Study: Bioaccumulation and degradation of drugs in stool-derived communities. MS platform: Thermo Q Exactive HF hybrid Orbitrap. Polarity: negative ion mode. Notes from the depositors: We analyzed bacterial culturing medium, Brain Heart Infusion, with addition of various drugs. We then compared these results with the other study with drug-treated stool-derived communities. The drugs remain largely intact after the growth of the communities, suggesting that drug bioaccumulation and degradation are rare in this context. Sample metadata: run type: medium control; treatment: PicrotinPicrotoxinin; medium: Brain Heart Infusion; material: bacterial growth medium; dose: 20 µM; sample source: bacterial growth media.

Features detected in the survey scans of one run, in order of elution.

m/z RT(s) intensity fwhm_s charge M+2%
229.047 180 4.0e5 3 - -
462.185 180 3.3e5 3 - -
532.238 180 2.9e5 3 - -
316.115 180 2.8e5 3 - -
540.171 180 2.1e5 2 - -
242.078 180 2.1e5 3 - -
660.809 180 2.0e5 3 2 -
520.750 180 1.6e5 2 - -
274.152 180 6.7e5 2 - -
201.051 180 6.1e5 3 - -
345.178 180 4.3e5 3 1 -
224.068 180 3.3e5 3 - -
217.119 180 3.1e5 5 - -
490.180 180 2.1e5 3 - -
681.179 180 2.1e5 2 - -
704.239 180 1.9e5 2 - -
538.706 180 1.4e5 3 - -
422.088 180 1.3e5 2 - -
230.126 180 6.8e5 3 1 -
317.147 180 4.5e5 3 1 -
404.143 180 3.9e5 2 1 -
268.105 180 3.8e5 3 - -
374.132 180 3.5e5 3 - -
361.045 180 2.3e5 2 - -
304.526 180 2.3e5 2 - -
453.076 180 1.8e5 2 - -
336.042 180 1.5e5 2 2 -
414.284 180 1.5e5 4 - -
610.060 180 1.5e5 2 - -
224.023 180 1.4e5 3 - -
339.087 180 1.4e5 2 - -
487.253 180 1.3e5 5 - -
302.147 181 7.5e5 3 1 8
335.158 181 6.3e5 3 1 -
87.008 181 3.4e5 5 - -
521.739 181 2.6e5 3 2 -
161.093 181 2.5e5 3 - -
359.169 181 1.8e5 3 - -
386.278 181 1.5e5 4 - -
473.092 181 1.4e5 3 - -
